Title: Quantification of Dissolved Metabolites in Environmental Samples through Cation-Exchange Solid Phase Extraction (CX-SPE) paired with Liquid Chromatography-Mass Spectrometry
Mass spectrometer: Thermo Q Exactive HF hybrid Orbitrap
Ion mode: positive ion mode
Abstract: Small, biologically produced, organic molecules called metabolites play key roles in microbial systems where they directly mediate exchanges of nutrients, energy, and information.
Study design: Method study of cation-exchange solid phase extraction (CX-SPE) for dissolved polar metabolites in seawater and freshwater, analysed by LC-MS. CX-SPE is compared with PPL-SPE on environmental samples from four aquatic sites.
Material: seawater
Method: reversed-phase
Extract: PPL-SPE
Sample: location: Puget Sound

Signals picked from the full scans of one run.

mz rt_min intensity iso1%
204.027 0.91 1.9e5 -
228.123 0.91 1.9e5 -
218.103 0.91 1.9e5 -
272.125 0.91 1.9e5 -
283.093 0.91 1.9e5 -
242.114 0.91 1.8e5 -
260.125 0.91 1.8e5 -
298.140 0.91 1.8e5 -
211.108 0.91 1.8e5 -
341.099 0.91 1.8e5 -
258.145 0.91 1.8e5 -
216.123 0.91 1.8e5 -
236.092 0.91 1.7e5 -
157.097 0.91 1.7e5 -
230.114 0.91 1.7e5 -
174.076 0.91 1.7e5 -
246.134 0.91 1.7e5 -
284.125 0.91 1.7e5 -
266.103 0.91 1.7e5 -
294.119 0.91 1.7e5 -
275.124 0.91 1.6e5 -
270.109 0.91 1.6e5 -
341.135 0.91 1.6e5 -
357.130 0.91 1.6e5 -
184.134 0.91 1.6e5 -
301.104 0.91 1.6e5 -
304.151 0.91 1.5e5 -
301.140 0.91 1.5e5 -
318.167 0.91 1.5e5 -
289.140 0.91 1.5e5 -
226.108 0.91 1.5e5 -
270.134 0.91 1.5e5 -
264.145 0.91 1.5e5 -
300.120 0.91 1.5e5 -
340.115 0.91 1.5e5 -
371.109 0.91 1.4e5 -
385.125 0.91 1.4e5 -
274.129 0.91 1.4e5 -
242.139 0.91 1.4e5 -
314.135 0.91 1.3e5 -
305.135 0.91 1.3e5 -
346.162 0.91 1.3e5 -
373.125 0.91 1.3e5 -
276.145 0.91 1.3e5 -
317.183 0.91 1.3e5 -
214.144 0.91 1.3e5 -
182.118 0.91 1.3e5 -
296.125 0.91 1.3e5 -
302.135 0.91 1.3e5 -
326.135 0.91 1.2e5 -
230.103 0.91 1.2e5 -
259.093 0.91 1.2e5 -
293.114 0.91 1.2e5 -
230.139 0.91 1.2e5 -
181.134 0.91 1.2e5 -
222.076 0.91 1.2e5 -
303.119 0.91 1.2e5 -
268.130 0.91 1.2e5 -
274.140 0.91 1.2e5 -
214.118 0.91 1.2e5 -
370.125 0.91 1.2e5 -
246.098 0.91 1.2e5 -
310.140 0.91 1.2e5 -
228.135 0.91 1.2e5 -
248.114 0.91 1.1e5 -
252.087 0.91 1.1e5 -
229.082 0.91 1.1e5 -
413.120 0.91 1.1e5 -
165.103 0.91 1.1e5 -
296.113 0.91 1.1e5 -
345.130 0.91 1.1e5 -
356.146 0.91 1.1e5 -
254.114 0.91 1.0e5 -
208.635 0.91 1.0e5 -
286.104 0.91 1.0e5 -
234.134 0.91 9.9e4 -
382.125 0.91 8.7e4 -
104.043 0.92 4.1e5 -
190.108 0.92 3.6e5 -
202.181 0.92 3.5e5 -
105.049 0.92 3.4e5 -
261.145 0.92 2.9e5 -
137.082 0.92 2.9e5 -
200.103 0.92 2.8e5 -
285.109 0.92 2.8e5 -
188.092 0.92 2.6e5 -
232.118 0.92 2.5e5 -
211.072 0.92 2.3e5 -
185.092 0.92 2.2e5 -
197.092 0.92 2.1e5 -
180.124 0.92 2.0e5 -
110.526 0.92 2.0e5 -
238.108 0.92 2.0e5 -
201.074 0.92 1.9e5 -
179.118 0.92 1.9e5 -
258.134 0.92 1.9e5 -
256.130 0.92 1.9e5 -
125.071 0.92 1.9e5 -
271.093 0.92 1.9e5 -
267.098 0.92 1.8e5 -
213.087 0.92 1.8e5 -
329.099 0.92 1.8e5 -
209.092 0.92 1.7e5 -
313.140 0.92 1.7e5 -
268.119 0.92 1.5e5 -
253.083 0.92 1.5e5 -
210.113 0.92 1.5e5 -
141.102 0.92 1.4e5 -
194.082 0.92 1.4e5 -
255.134 0.92 1.4e5 -
282.134 0.92 1.4e5 -
220.119 0.92 1.3e5 -
383.109 0.92 1.3e5 -
354.130 0.92 1.3e5 -
241.082 0.92 1.3e5 -
286.129 0.92 1.3e5 -
231.098 0.92 1.3e5 -
231.084 0.92 1.3e5 -
288.108 0.92 1.2e5 -
295.093 0.92 1.2e5 -
240.135 0.92 1.2e5 -
401.120 0.92 1.2e5 -
146.081 0.92 1.2e5 -
342.130 0.92 1.2e5 -
272.150 0.92 1.2e5 -
288.120 0.92 1.1e5 -
330.119 0.92 1.1e5 -
298.104 0.92 1.1e5 -
234.098 0.92 1.1e5 -
262.129 0.92 1.1e5 -
328.115 0.92 1.0e5 -
357.094 0.92 1.0e5 -
284.150 0.92 1.0e5 -
290.124 0.92 1.0e5 -
328.151 0.92 1.0e5 -
302.124 0.92 9.9e4 -
195.113 0.92 9.3e4 -
212.103 0.92 9.0e4 -
311.088 0.92 8.6e4 -
252.060 0.92 3.9e5 -
239.139 0.92 3.7e5 -
234.050 0.92 3.6e5 -
179.017 0.92 3.3e5 -
287.080 0.92 3.3e5 -
183.038 0.92 2.5e5 -
355.114 0.92 2.5e5 -
93.058 0.92 2.4e5 -
238.094 0.92 2.4e5 -
133.541 0.92 2.2e5 -
131.039 0.92 2.2e5 -
128.030 0.92 2.2e5 -
204.066 0.92 2.1e5 -
198.008 0.92 2.0e5 -
174.149 0.92 1.9e5 -
186.055 0.92 1.7e5 -
218.047 0.92 1.7e5 -
227.139 0.92 1.7e5 -
112.076 0.92 1.7e5 -
209.045 0.92 1.6e5 -
210.027 0.92 1.5e5 -
329.135 0.92 1.5e5 -
225.124 0.92 1.5e5 -
191.034 0.92 1.4e5 -
334.161 0.92 1.4e5 -
103.038 0.92 1.3e5 -
258.098 0.92 1.3e5 -
203.103 0.92 1.3e5 -
399.104 0.92 1.2e5 -
369.094 0.92 1.1e5 -
240.098 0.92 9.9e4 -
206.103 0.92 9.8e4 -
356.098 0.92 9.6e4 -
282.098 0.92 9.6e4 -
120.081 0.92 8.9e4 -
114.055 0.93 2.3e5 -
244.155 0.93 2.3e5 -
207.008 0.93 1.7e5 -
209.127 0.93 1.7e5 -
243.059 0.93 1.6e5 -
348.177 0.93 1.3e5 -
161.006 0.93 1.2e5 -
285.145 0.93 1.2e5 -
112.087 0.93 1.1e5 -
303.167 0.93 1.1e5 -
294.098 0.93 9.2e4 -
273.145 0.93 3.9e5 -
118.123 0.93 2.5e5 -
240.123 0.93 1.7e5 -
162.149 0.93 1.1e5 -
353.099 0.93 1.1e5 -
178.087 0.93 1.1e5 -
113.035 0.93 9.2e4 -
149.060 0.93 8.9e4 -
150.078 0.94 4.1e5 -
133.086 0.94 2.0e5 -
167.082 0.94 1.9e5 -
110.097 0.94 1.8e5 -
235.049 0.94 1.6e5 -
290.172 0.94 1.5e5 -
172.170 0.94 1.5e5 -
